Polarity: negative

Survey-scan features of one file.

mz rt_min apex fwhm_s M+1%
238.857 7.01 2.6e1 13 -
187.883 7.01 2.3e1 16 -
142.889 7.01 2.1e1 32 -
216.823 7.01 1.6e1 7 -
295.793 7.01 1.5e1 10 -
174.856 7.01 1.4e1 20 -
247.931 7.01 1.2e1 14 -
494.698 7.02 2.2e1 7 -
340.844 7.02 2.2e1 6 -
359.722 7.02 2.1e1 8 -
559.641 7.02 1.5e1 8 -
510.600 7.02 1.4e1 7 -
643.612 7.02 1.2e1 7 -
446.693 7.04 3.1e1 7 -
246.930 7.04 2.1e1 37 -
260.812 7.04 1.8e1 11 -
187.878 7.04 1.7e1 10 -
324.742 7.04 1.7e1 17 -
378.694 7.04 1.5e1 16 -
204.880 7.04 1.5e1 10 -
430.780 7.04 1.3e1 6 -
190.882 7.06 3.2e1 62 -
401.703 7.06 1.1e1 5 -
102.960 7.07 1.3e1 13 -
180.937 7.07 1.0e1 9 -
299.781 7.09 2.8e1 12 -
148.894 7.09 2.4e1 10 -
296.783 7.09 2.4e1 10 -
218.822 7.09 2.4e1 12 -
222.827 7.09 1.9e1 10 -
361.693 7.11 1.3e1 7 -
239.863 7.13 1.9e1 11 -
418.783 7.13 1.8e1 5 -
475.795 7.13 7.1e0 12 -
163.885 7.14 2.3e1 31 -
344.842 7.16 3.1e1 9 -
340.852 7.16 2.7e1 7 -
237.863 7.16 1.7e1 7 -
243.848 7.18 2.6e1 13 -
298.783 7.19 3.4e1 13 -
174.895 7.19 1.6e1 9 -
324.743 7.19 1.5e1 16 -
250.933 7.21 2.6e1 6 -
457.772 7.21 1.7e1 6 -
488.763 7.21 1.4e1 9 -
264.814 7.21 1.4e1 9 -
603.594 7.21 1.3e1 8 -
242.856 7.23 2.9e1 8 -
166.885 7.23 1.9e1 12 -
367.723 7.23 1.7e1 9 -
452.666 7.23 1.5e1 8 -
100.930 7.23 1.3e1 9 -
365.720 7.24 2.4e1 11 -
531.695 7.24 2.3e1 10 -
401.799 7.26 1.9e1 6 -
259.816 7.26 1.7e1 19 -
136.885 7.26 9.1e0 11 -
407.707 7.26 9.0e0 7 -
366.722 7.28 2.2e1 11 -
238.863 7.28 1.7e1 6 -
294.794 7.30 1.1e1 9 -
143.890 7.31 2.7e1 11 -
361.701 7.31 2.3e1 6 -
318.753 7.31 1.9e1 9 -
412.750 7.31 1.9e1 8 -
174.861 7.31 1.5e1 10 -
189.881 7.31 1.3e1 14 -
217.819 7.33 1.8e1 9 -
429.782 7.35 2.8e1 5 -
204.881 7.35 1.4e1 5 -
245.856 7.35 1.1e1 7 -
301.777 7.36 3.0e1 9 -
360.715 7.36 2.3e1 5 -
186.879 7.36 1.4e1 7 -
607.635 7.38 1.3e1 9 -
554.626 7.38 1.2e1 8 -
379.682 7.38 9.9e0 8 -
218.820 7.40 2.5e1 8 -
444.684 7.40 2.4e1 6 -
300.778 7.41 3.5e1 11 -
234.868 7.41 1.9e1 9 -
486.651 7.41 1.5e1 5 -
189.883 7.43 1.2e1 9 -
364.712 7.45 3.4e1 11 -
166.884 7.45 1.9e1 9 -
531.696 7.47 3.0e1 11 -
248.928 7.47 2.8e1 37 -
299.781 7.47 2.2e1 10 -
309.774 7.47 1.9e1 8 -
102.962 7.47 1.6e1 13 -
539.695 7.48 1.1e1 8 -
362.709 7.50 2.8e1 8 -
148.896 7.50 2.2e1 30 -
594.623 7.50 9.1e0 10 -
202.889 7.52 3.0e1 15 -
188.879 7.52 2.3e1 44 -
316.859 7.52 1.7e1 8 -
247.932 7.52 1.3e1 10 -
242.850 7.53 2.8e1 8 -
298.783 7.53 2.7e1 10 -
246.852 7.53 2.6e1 19 -
214.819 7.53 2.2e1 10 -
527.685 7.53 1.9e1 9 -
560.631 7.53 1.5e1 7 -
646.601 7.53 1.2e1 13 -
310.777 7.55 3.3e1 11 -
316.751 7.55 2.2e1 7 -
101.967 7.55 1.3e1 7 -
166.889 7.57 1.9e1 9 -
490.764 7.57 1.6e1 9 -
229.811 7.57 9.1e0 12 -
238.861 7.58 3.3e1 16 -
529.694 7.58 2.0e1 11 -
401.791 7.58 2.0e1 8 -
299.775 7.60 2.3e1 14 -
363.702 7.60 2.2e1 10 -
186.886 7.60 1.3e1 8 -
246.844 7.62 2.5e1 6 -
184.886 7.62 2.0e1 13 -
217.819 7.62 2.0e1 7 -
533.690 7.62 1.6e1 10 -
100.931 7.62 1.5e1 23 -
493.698 7.62 1.2e1 9 -
503.712 7.64 1.8e1 11 -
310.767 7.65 3.2e1 17 -
189.880 7.65 1.6e1 7 -
296.779 7.65 1.6e1 9 -
457.773 7.65 1.2e1 8 -
250.934 7.67 3.3e1 32 -
402.802 7.67 1.1e1 8 -
144.893 7.69 3.5e1 13 -
142.889 7.69 2.1e1 11 -
527.693 7.69 1.7e1 6 -
219.818 7.69 1.5e1 18 -
396.690 7.69 1.3e1 9 -
163.885 7.70 1.9e1 13 -
174.856 7.70 1.4e1 11 -
429.782 7.72 2.9e1 9 -
340.852 7.72 2.7e1 6 -
238.857 7.72 1.8e1 5 -
632.621 7.72 1.4e1 8 -
627.618 7.72 1.0e1 8 -
226.813 7.72 9.1e0 7 -
102.932 7.74 3.0e1 64 -
217.823 7.74 2.5e1 6 -
222.818 7.74 2.3e1 16 -
490.765 7.74 2.0e1 10 -
174.890 7.74 1.5e1 7 -
322.744 7.75 1.9e1 5 -
540.717 7.75 1.1e1 6 -
709.496 7.75 6.9e0 8 -
529.681 7.77 2.3e1 14 -
216.817 7.77 1.8e1 9 -
204.886 7.77 1.6e1 6 -
271.852 7.77 1.1e1 7 -
143.891 7.79 3.2e1 32 -
202.885 7.79 2.9e1 10 -
258.819 7.79 1.7e1 10 -
264.810 7.79 1.5e1 11 -
234.862 7.79 1.5e1 11 -
245.850 7.79 1.3e1 11 -
166.883 7.82 2.3e1 8 -
146.927 7.82 1.2e1 8 -
438.679 7.84 1.3e1 8 -
192.878 7.84 1.0e1 10 -
531.702 7.86 2.3e1 8 -
246.929 7.86 1.9e1 19 -
359.702 7.86 1.6e1 9 -
246.846 7.87 2.5e1 12 -
429.788 7.87 2.4e1 8 -
452.662 7.87 2.0e1 9 -
446.677 7.87 1.8e1 7 -
321.742 7.87 1.7e1 10 -
214.829 7.87 1.5e1 7 -
245.805 7.87 1.3e1 8 -
317.759 7.87 8.9e0 8 -
364.704 7.89 2.8e1 8 -
296.784 7.89 2.5e1 30 -
445.667 7.89 1.8e1 8 -
261.814 7.89 1.6e1 11 -
236.858 7.89 1.5e1 11 -
558.644 7.89 1.1e1 8 -
316.852 7.91 1.5e1 6 -
309.776 7.91 1.2e1 4 -
714.503 7.91 1.1e1 10 -
244.849 7.92 2.5e1 5 -
360.712 7.92 2.5e1 12 -
299.779 7.92 2.0e1 8 -
145.891 7.94 2.2e1 12 -
324.741 7.96 1.7e1 6 -
247.932 7.96 1.5e1 16 -
418.779 7.98 2.5e1 40 -
190.882 7.98 2.3e1 16 -
176.852 7.99 1.9e1 9 -
218.820 7.99 1.9e1 5 -
527.707 7.99 1.4e1 12 -
180.936 7.99 1.2e1 18 -
429.791 8.01 2.5e1 18 -
216.822 8.01 1.8e1 14 -
320.746 8.03 2.4e1 19 -
